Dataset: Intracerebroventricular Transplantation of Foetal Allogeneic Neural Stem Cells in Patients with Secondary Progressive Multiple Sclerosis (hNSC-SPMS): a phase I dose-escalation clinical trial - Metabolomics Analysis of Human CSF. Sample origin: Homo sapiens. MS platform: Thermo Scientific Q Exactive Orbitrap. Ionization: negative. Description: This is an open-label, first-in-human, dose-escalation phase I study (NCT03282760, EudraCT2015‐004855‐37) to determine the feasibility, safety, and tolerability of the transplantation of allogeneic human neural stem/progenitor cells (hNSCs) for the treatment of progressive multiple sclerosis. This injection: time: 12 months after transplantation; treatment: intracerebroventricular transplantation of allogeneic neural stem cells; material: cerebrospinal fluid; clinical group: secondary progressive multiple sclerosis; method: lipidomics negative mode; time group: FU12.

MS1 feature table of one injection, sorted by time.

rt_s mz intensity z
198 339.3271 8.9e4 1
198 159.0141 3.7e4 -
198 185.0926 1.3e4 -
198 241.1194 1.3e4 -
198 330.0235 1.8e4 -
198 284.1703 1.3e4 -
198 182.0929 1.2e4 -
198 127.0865 1.2e4 -
198 343.0375 6.8e4 -
198 315.0063 3.1e4 -
198 951.2357 2.2e4 1
198 167.0898 2.1e4 -
198 144.9983 1.2e4 -
198 202.1080 1.1e4 -
199 171.1132 3.1e4 -
199 968.2265 2.4e4 1
199 941.2060 2.3e4 -
199 767.2065 2.2e4 1
199 453.3954 2.2e4 -
199 615.1612 1.3e4 -
199 838.5610 1.3e4 -
199 194.1182 1.1e4 -
199 127.0001 1.1e4 -
199 171.0768 9.0e3 -
199 761.5836 7.5e4 1
199 165.1025 1.7e4 -
199 675.1279 1.6e4 -
199 223.1086 1.2e4 -
199 284.9910 1.2e4 -
199 814.5611 1.2e4 -
199 235.1452 1.1e4 -
199 196.1087 9.9e3 -
200 188.0097 3.9e4 -
200 747.5674 2.7e4 -
200 653.1440 2.1e4 1
200 331.0194 2.0e4 -
200 192.1139 1.9e4 -
200 318.9947 1.6e4 -
200 200.1288 1.6e4 -
200 299.0066 1.5e4 -
200 254.9487 1.4e4 -
200 564.1313 1.2e4 -
200 225.1858 1.0e4 -
200 283.0290 5.5e4 -
200 269.0134 4.1e4 -
200 344.9994 3.3e4 -
200 563.1302 2.4e4 3
200 250.1563 1.6e4 -
200 191.0821 1.5e4 -
201 864.5777 6.2e4 1
201 227.1401 1.3e4 -
201 329.0219 5.4e4 -
201 787.5994 2.3e4 -
201 243.9532 2.2e4 -
201 790.5636 2.0e4 -
201 850.5612 1.9e4 -
201 241.1560 1.7e4 -
201 194.0930 1.5e4 -
202 353.3431 4.5e4 -
202 254.9977 2.8e4 -
202 344.0389 2.6e4 -
202 224.9739 1.9e4 -
202 300.9905 1.6e4 -
202 304.9792 1.5e4 -
202 203.9905 1.2e4 -
202 833.1910 5.6e4 -
202 826.5618 5.5e4 1
202 819.5516 3.3e4 1
202 792.5326 3.3e4 1
202 345.0345 2.1e4 -
202 843.5511 2.0e4 -
202 316.9678 1.5e4 -
202 802.5618 1.0e5 1
202 834.1913 5.1e4 1
202 869.1669 5.0e4 1
202 896.1927 4.0e4 1
202 815.1807 3.1e4 1
202 866.5915 2.8e4 1
202 237.0288 2.2e4 -
202 898.5809 2.0e4 -
202 884.5647 1.6e4 -
202 203.0593 1.2e4 -
202 251.1403 1.0e4 -
202 386.9835 9.6e3 -
202 327.1930 9.4e3 -
203 524.1126 2.0e4 -
203 649.5535 1.7e4 -
203 233.1547 1.3e4 -
203 270.2525 1.2e4 -
203 742.5402 1.2e4 -
203 1042.2453 1.2e4 -
203 158.9775 9.3e3 -
203 131.0702 9.2e3 -
203 223.9770 1.4e4 -
204 172.9935 7.8e4 -
204 842.5914 6.3e4 1
204 189.9838 3.3e4 -
204 194.9813 2.9e4 -
204 828.5762 2.6e4 1
204 187.0456 2.0e4 -
204 501.0879 1.5e4 -
204 222.9768 7.3e4 -
204 188.9712 3.7e4 -
204 845.5652 1.2e4 -
204 135.0553 1.0e4 -
204 533.3526 3.9e4 1
204 210.1245 1.7e4 -
204 350.9733 1.4e4 -
204 212.9476 1.3e4 -
204 242.1399 1.2e4 -
204 160.0971 1.1e4 -
204 231.1432 1.1e4 -
204 237.0650 1.0e4 -
205 367.3586 7.8e4 1
205 240.1608 1.1e4 -
205 317.0038 1.1e4 -
205 214.1084 7.9e3 -
205 520.3939 3.8e4 -
205 364.9886 1.7e4 -
205 244.1556 1.3e4 -
206 794.5487 1.9e4 -
206 535.4118 1.6e4 -
206 255.1719 1.3e4 -
206 196.0975 1.2e4 -
206 195.0178 1.1e4 -
206 232.1555 8.7e3 -
206 818.5930 1.1e5 1
206 189.0069 5.2e4 -
206 804.5771 4.3e4 1
206 238.9899 2.7e4 -
206 330.9839 2.1e4 -
206 821.5676 2.0e4 -
206 174.0013 1.8e4 -
206 223.1201 1.3e4 -
206 469.0297 1.2e4 -
206 196.1087 1.1e4 -
206 142.0864 1.0e4 -
207 152.0820 1.1e4 -
207 184.1338 1.0e4 -
207 245.1509 1.0e4 -
207 597.1001 1.0e4 -
207 171.0768 9.9e3 -
207 192.1025 9.4e3 -
207 509.3623 5.2e4 -
207 157.0974 4.8e4 -
207 868.6088 2.8e4 1
207 284.1703 1.3e4 -
207 286.2030 1.2e4 -
207 189.1028 1.0e4 -
207 162.0189 9.1e3 -
207 243.0536 9.0e3 -
207 381.3743 3.0e4 -
207 174.9914 2.0e4 -
207 830.5927 1.7e4 -
207 646.1318 1.7e4 -
207 208.9607 1.4e4 -
207 323.2209 1.3e4 -
207 274.1666 8.6e3 -
208 844.6085 5.0e4 1
208 290.9637 1.1e4 -
208 225.1858 9.1e3 -
208 376.1850 7.9e3 -
208 674.0982 7.6e3 -
208 237.9923 2.4e4 -
208 180.0772 8.5e3 -
209 510.3646 2.2e4 -
209 337.2366 1.7e4 -
209 647.1083 1.3e4 -
209 521.3919 9.5e3 -
209 519.3913 1.0e5 -
209 593.3737 3.2e4 -
209 231.0905 1.3e4 -
209 572.1126 1.3e4 -
209 205.1594 1.1e4 -
209 143.0816 1.1e4 -
209 201.0979 9.5e3 -
209 281.1875 9.2e3 -
209 327.1930 9.2e3 -
209 512.3617 8.4e3 -
209 204.1237 8.0e3 -
210 351.2522 8.7e3 -
210 194.0818 8.1e3 -
210 579.3580 1.4e4 -
210 655.5529 1.2e4 -
210 250.1451 8.4e3 -
210 146.0238 7.5e3 -
211 395.3899 1.6e4 -
211 171.0142 1.2e4 -
211 185.0301 1.0e4 -
211 453.2717 1.0e4 -
211 320.9552 8.8e3 -
211 279.2335 8.3e3 -
211 182.1180 1.0e4 -
211 425.0543 7.8e3 -
212 255.1718 1.2e4 -
212 235.1452 1.0e4 -
212 720.1508 9.9e3 -
212 214.1892 9.4e3 -
212 148.0507 8.0e3 -
212 594.3761 1.6e4 -
212 199.0459 9.6e3 -
212 321.0507 8.6e3 -
212 280.1671 7.6e3 -
212 187.1082 1.1e4 -
212 267.1356 9.5e3 -
212 395.0695 8.7e3 -
212 142.0863 8.4e3 -
212 177.0664 7.4e3 -
213 146.0813 1.1e4 -
213 237.0650 8.4e3 -
213 233.1547 1.0e4 -
213 469.0300 1.0e4 -
213 341.2085 8.9e3 -
214 197.1179 8.2e3 -
214 547.4228 2.7e4 1
214 222.9522 8.9e3 -
214 282.2523 1.4e4 -
214 649.1070 9.1e3 -
214 140.0819 8.3e3 -
214 214.1083 7.7e3 -
214 581.1409 7.2e3 -
215 199.1085 1.2e4 -
215 219.1137 1.0e4 -
215 222.6782 1.0e4 -
215 199.0458 8.8e3 -
215 210.0664 8.0e3 -
216 175.9681 1.0e4 -
216 189.1028 8.7e3 -
216 519.2968 8.6e3 -
216 300.0443 1.1e4 -
216 194.9553 9.8e3 -
216 155.0705 9.4e3 -
216 213.1131 8.1e3 -
216 226.1196 8.0e3 -
217 238.1450 9.5e3 -
217 239.2017 8.3e3 -
217 423.4214 8.2e3 -
217 196.1087 8.1e3 -
217 605.4468 1.4e4 -
217 391.3163 8.0e3 -
218 188.0824 9.8e3 -
218 157.0610 2.5e4 -
218 848.6667 9.7e3 -
218 431.0331 9.6e3 -
218 201.1129 8.6e3 -
218 177.0663 6.9e3 -
219 251.1403 9.1e3 -
219 257.1760 8.8e3 -
219 194.1182 8.1e3 -
219 142.0499 7.5e3 -
219 184.1086 6.7e3 -
219 779.5726 1.2e4 -
219 779.5180 1.2e4 -
219 182.1180 9.0e3 -
219 209.0850 7.8e3 -
220 617.4831 4.9e4 1
220 655.5532 2.0e4 -
220 647.1305 1.5e4 -
220 432.1245 8.5e3 -
220 240.1607 8.2e3 -
220 250.1451 6.6e3 -
221 510.1197 1.0e4 -
221 279.2334 8.7e3 -
221 224.9740 7.7e3 -
221 469.0298 1.3e4 -
221 757.5264 1.2e4 -
221 756.5301 1.1e4 -
222 205.0979 8.0e3 -
222 674.5677 7.9e3 -
222 168.0771 7.1e3 -
222 199.0973 1.0e4 -
222 135.0441 8.4e3 -
222 554.3469 8.8e3 -
222 236.9853 7.5e3 -
223 701.5430 5.9e4 1
223 683.5840 2.3e4 1
223 782.5475 1.7e4 -
223 755.5284 1.6e4 -
223 162.0188 8.9e3 -
223 243.1352 8.7e3 -
223 139.0502 8.2e3 -
223 179.0707 8.2e3 -
223 783.5492 1.6e4 -
223 209.0851 8.9e3 -
223 747.1365 8.5e3 -
223 307.1948 6.5e3 -
224 719.3442 1.1e4 -
224 187.1333 8.5e3 -
224 330.2918 7.1e3 -
224 673.5639 1.6e4 -
224 449.0438 1.0e4 -
224 250.1451 8.8e3 -
224 192.1025 7.6e3 -
224 473.2185 7.5e3 -
225 220.1091 7.7e3 -
226 704.5693 6.5e4 1
227 674.5677 1.0e4 -
227 327.1928 7.9e3 -
227 761.5617 7.0e4 1
227 747.5470 2.4e4 1
227 223.3766 1.6e4 -
227 690.5814 1.3e4 -
227 222.6778 1.2e4 -
227 432.1247 7.9e3 -
227 223.1086 9.9e3 -
227 182.0929 9.6e3 -
227 161.0712 8.7e3 -
227 567.0067 8.6e3 -
227 832.6774 8.3e3 -
227 240.1242 7.8e3 -
228 764.5354 1.2e4 -
228 189.1126 1.0e4 -
228 195.0771 9.0e3 -
228 737.5178 1.6e4 -
228 691.5657 1.4e4 -
228 187.1334 1.0e4 -
228 175.0870 8.9e3 -
228 208.0976 7.3e3 -
229 142.0499 8.9e3 -
229 194.0818 8.1e3 -
229 155.0705 7.5e3 -
229 265.9474 7.4e3 -
229 438.8277 6.6e3 -
229 144.0657 2.6e4 -
229 845.6381 1.4e4 1
229 266.1516 1.2e4 -
229 226.1083 9.3e3 -
229 656.1596 8.6e3 -
229 597.1001 8.2e3 -
229 323.2211 6.6e3 -
230 729.6263 8.0e3 -
230 197.1178 7.1e3 -
230 715.6111 9.5e4 1
230 239.2017 7.5e3 -
230 257.1761 7.0e3 -
230 454.1726 1.0e4 -
230 327.1928 1.0e4 -
230 581.1412 8.2e3 -
231 418.1960 7.7e3 -
231 497.1682 7.3e3 -
232 859.7079 2.1e4 -
232 845.6921 9.8e3 -
232 236.9852 8.3e3 -
232 449.2948 7.7e3 -
232 572.1127 1.4e4 -
232 201.1129 7.6e3 -
232 179.0707 7.1e3 -
233 243.1796 8.6e3 -
233 188.0923 8.3e3 -
233 786.6741 7.9e4 1
233 822.6508 1.5e4 -
233 365.2189 9.9e3 -
233 161.9128 8.5e3 -
233 143.0815 8.5e3 -
233 214.1084 1.2e4 -
234 848.6677 1.3e4 1
234 226.1083 9.3e3 -
234 391.3062 9.1e3 -
234 207.0875 8.8e3 -
234 148.0507 7.0e3 -
234 905.6591 1.4e4 1
234 823.6471 1.2e4 -
234 125.0708 1.0e4 -
234 197.1178 9.0e3 -
234 175.0969 9.0e3 -
234 220.1091 7.3e3 -
235 788.6740 1.2e4 -
235 831.6768 1.2e4 -
235 340.2037 9.6e3 -
235 175.1333 7.1e3 -
235 139.0502 8.3e3 -
235 479.2558 7.8e3 -
235 473.2186 7.7e3 -
236 821.6484 1.9e4 -
236 222.6779 8.8e3 -
236 502.2090 8.6e3 -
236 929.7690 7.9e3 -
236 503.2030 7.8e3 -
236 240.1607 9.8e3 -
236 339.3272 9.7e3 -
236 199.0458 7.5e3 -
237 594.3760 1.2e4 -
237 680.5508 9.1e3 -
237 223.1199 8.8e3 -
237 773.6348 2.1e4 1
237 156.1021 1.4e4 -
237 194.9553 1.0e4 -
237 301.0241 8.3e3 -
237 279.1638 7.9e3 -
237 213.1132 7.5e3 -
237 860.7111 1.3e4 -
237 367.3587 9.5e3 -
237 330.9839 9.0e3 -
237 222.9521 8.7e3 -
237 548.4251 8.6e3 -
237 431.0331 8.4e3 -
237 194.0818 7.4e3 -
237 279.0396 7.1e3 -
238 221.0490 1.0e4 -
238 469.0296 8.9e3 -
